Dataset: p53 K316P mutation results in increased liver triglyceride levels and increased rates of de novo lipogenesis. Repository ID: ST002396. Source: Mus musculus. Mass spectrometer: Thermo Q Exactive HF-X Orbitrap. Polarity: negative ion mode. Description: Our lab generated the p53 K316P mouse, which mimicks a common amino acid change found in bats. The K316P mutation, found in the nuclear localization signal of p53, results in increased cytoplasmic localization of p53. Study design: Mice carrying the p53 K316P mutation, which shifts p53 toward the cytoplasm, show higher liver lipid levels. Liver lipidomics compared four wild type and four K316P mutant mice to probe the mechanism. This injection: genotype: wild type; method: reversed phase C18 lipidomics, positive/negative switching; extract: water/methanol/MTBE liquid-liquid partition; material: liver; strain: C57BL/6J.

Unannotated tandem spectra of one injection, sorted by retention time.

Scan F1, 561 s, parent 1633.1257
122.7219 6
168.0424 8
224.0666 7
255.2333 47
256.2389 8
277.2179 26
279.2325 100
280.2367 21
281.2492 25
282.2515 6
283.2433 9
305.2511 6
327.2331 32
504.3060 7
704.2817 8
766.5323 12
767.5357 12
790.5325 11
1533.7351 7

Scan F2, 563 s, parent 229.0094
229.0094 100

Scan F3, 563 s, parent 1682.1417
168.0431 12
212.8300 4
224.0710 12
229.1965 7
255.2334 68
279.2380 4
281.2489 78
283.2434 47
290.1671 3
327.2332 100
480.3102 11
506.3260 11
713.3408 5
790.5425 25
816.5555 28
870.6181 5
1184.1685 4

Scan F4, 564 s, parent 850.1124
61.0049 36
96.9671 16
108.1311 15
157.1631 14
158.1536 16
255.2322 100
283.2450 27
327.2331 47
683.1326 15
698.1231 16
712.2236 26

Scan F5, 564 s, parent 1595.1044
168.0425 7
203.5626 4
224.0677 5
241.2170 33
255.2335 56
256.2365 6
259.2436 5
279.2332 100
280.2371 18
283.2447 12
303.2334 35
304.2376 7
305.2490 17
306.2530 6
327.2331 32
328.2372 10
728.5215 14
729.5268 9
790.5388 11
791.5455 8
884.5214 5
988.6003 5

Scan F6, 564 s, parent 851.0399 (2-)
60.6043 15
60.9983 28
64.4665 14
71.8143 15
77.7607 13
78.9578 16
121.2711 14
127.0068 15
175.2603 15
181.1777 14
198.6577 14
243.7677 18
255.2326 100
283.2419 21
302.1930 34
327.2320 36
832.5677 15
864.2383 16

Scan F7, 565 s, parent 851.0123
60.9939 17
60.9971 15
134.1441 12
138.9791 13
255.2324 100
283.2436 31
313.6804 13
327.2351 65
394.7844 14
543.0857 15

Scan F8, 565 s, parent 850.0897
144.0552 21
218.8260 48
255.2338 100
311.2027 24
327.2330 71
337.9523 27
338.0012 24
352.7717 21

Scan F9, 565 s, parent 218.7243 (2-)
50.0774 34
53.2316 39
59.1636 32
60.6487 49
127.4885 29
132.9899 40
178.9924 70
198.9818 100
198.9999 80
239.2917 33

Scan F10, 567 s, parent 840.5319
60.9978 27
146.8479 15
166.2050 13
255.2331 100
283.2431 18
322.3141 17
327.2317 54

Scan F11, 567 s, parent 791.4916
59.0129 8
60.9969 9
61.0000 9
65.0619 7
73.8932 6
78.9580 16
146.9200 6
168.0427 9
171.9534 7
224.0701 11
255.2328 100
256.2357 40
283.2428 15
284.2452 10
327.2329 29
328.2356 22
350.1840 8
363.9215 9
438.7042 7
688.7693 8
702.9739 7

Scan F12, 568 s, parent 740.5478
60.9976 8
61.9390 3
78.9577 5
146.8624 4
152.9949 10
241.2166 43
255.2348 6
277.2176 13
279.2340 28
280.2363 30
281.2403 10
288.2928 100

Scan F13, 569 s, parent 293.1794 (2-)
96.9590 54
293.1793 100

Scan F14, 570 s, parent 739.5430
60.9993 12
73.9949 5
78.9579 20
83.8764 5
107.9570 6
140.0108 14
152.9947 12
171.0051 6
172.9923 6
220.8537 7
241.2168 28
277.2171 30
278.2205 23
279.2334 100
280.2362 79
281.2491 16
282.2524 17
287.2870 49
288.2922 34
455.2199 6

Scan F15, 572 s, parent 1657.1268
168.0421 7
224.0677 6
229.1961 6
255.2330 100
256.2361 20
283.2431 32
284.2452 7
327.2330 75
328.2371 19
373.0635 3
376.0898 3
480.3095 14
481.3139 4
790.5405 40
791.5399 31
1580.0387 4

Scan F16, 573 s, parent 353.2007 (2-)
61.0037 2
79.9560 2
96.9590 38
122.9744 3
302.2408 2
353.2005 100

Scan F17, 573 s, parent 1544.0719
185.5303 4
196.0399 6
241.9183 5
255.2327 23
277.2178 22
279.2331 100
281.2490 8
283.2435 5
303.5929 5
327.2329 16
529.9526 5
711.4963 8
738.5082 10
1311.5850 5

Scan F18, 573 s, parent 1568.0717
140.0108 10
196.0372 6
229.1966 3
249.1859 3
255.2330 100
283.2428 25
302.2342 5
327.2330 65
452.2771 8
762.5064 16

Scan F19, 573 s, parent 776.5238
59.0124 18
60.9974 33
61.0006 19
101.9299 13
154.0268 14
255.2328 100
283.2450 22
327.2335 41
462.9839 16
590.9455 17

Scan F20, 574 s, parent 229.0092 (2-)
229.0092 100
230.0125 2

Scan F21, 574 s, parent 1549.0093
140.0111 12
196.0376 7
229.1961 4
255.2328 100
256.2353 19
283.2431 31
284.2467 5
302.1914 10
327.2329 59
328.2358 17
452.2782 11
453.2765 4
587.4222 4
762.5075 11
763.5079 8

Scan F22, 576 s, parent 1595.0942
140.0112 10
196.0380 8
229.1958 5
255.2329 100
256.2370 16
281.2490 15
282.2546 4
283.2422 31
284.2470 7
301.6633 4
327.2327 61
328.2371 18
452.2799 12
762.5085 10
763.5140 7
1098.0969 4

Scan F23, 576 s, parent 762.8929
60.9977 21
78.9580 14
140.0115 17
196.0372 13
255.2333 100
283.2415 26
327.2338 48
452.2775 13

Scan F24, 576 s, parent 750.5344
60.9962 15
89.9708 8
227.2014 100
255.2330 96
267.2334 8
302.2358 15
303.2309 11
327.3168 8
416.8541 8
733.0090 9

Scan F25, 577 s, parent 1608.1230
168.0419 5
205.1960 4
224.0690 4
255.2329 70
259.2431 9
302.1805 4
303.2330 100
480.3111 7
766.5405 28

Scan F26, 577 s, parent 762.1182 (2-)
117.3770 3
140.0106 10
176.2609 3
196.0375 10
229.1957 4
255.2329 100
283.2428 31
302.2477 4
327.2332 58
452.2776 10
703.2218 4
803.6638 3

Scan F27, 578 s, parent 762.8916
61.0055 22
78.9580 14
84.9500 9
140.0105 20
255.2329 100
283.2433 14
302.1865 19
327.2335 37
530.1122 12
543.1809 11
562.2476 10

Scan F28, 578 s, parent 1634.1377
168.0424 6
216.8017 8
224.0689 5
255.2330 54
259.2433 9
281.2488 26
303.2331 100
329.2481 15
480.3073 5
506.3277 4
766.5374 17
792.5510 17

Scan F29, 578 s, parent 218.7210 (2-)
51.7933 44
53.9168 40
60.6485 56
67.4533 45
73.4919 41
75.2189 40
111.7216 40
145.3609 41
154.9922 45
155.4198 36
170.9874 51
178.9929 60
198.9818 100
198.9988 97

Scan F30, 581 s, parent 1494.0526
140.0108 10
152.0746 5
182.8575 5
196.0375 5
255.2330 100
277.2176 12
281.2499 18
282.2508 10
283.2416 35
302.1798 9
327.2333 87
328.2363 7
437.8871 5
452.2782 15
478.2892 6
762.5085 30
1276.1454 5
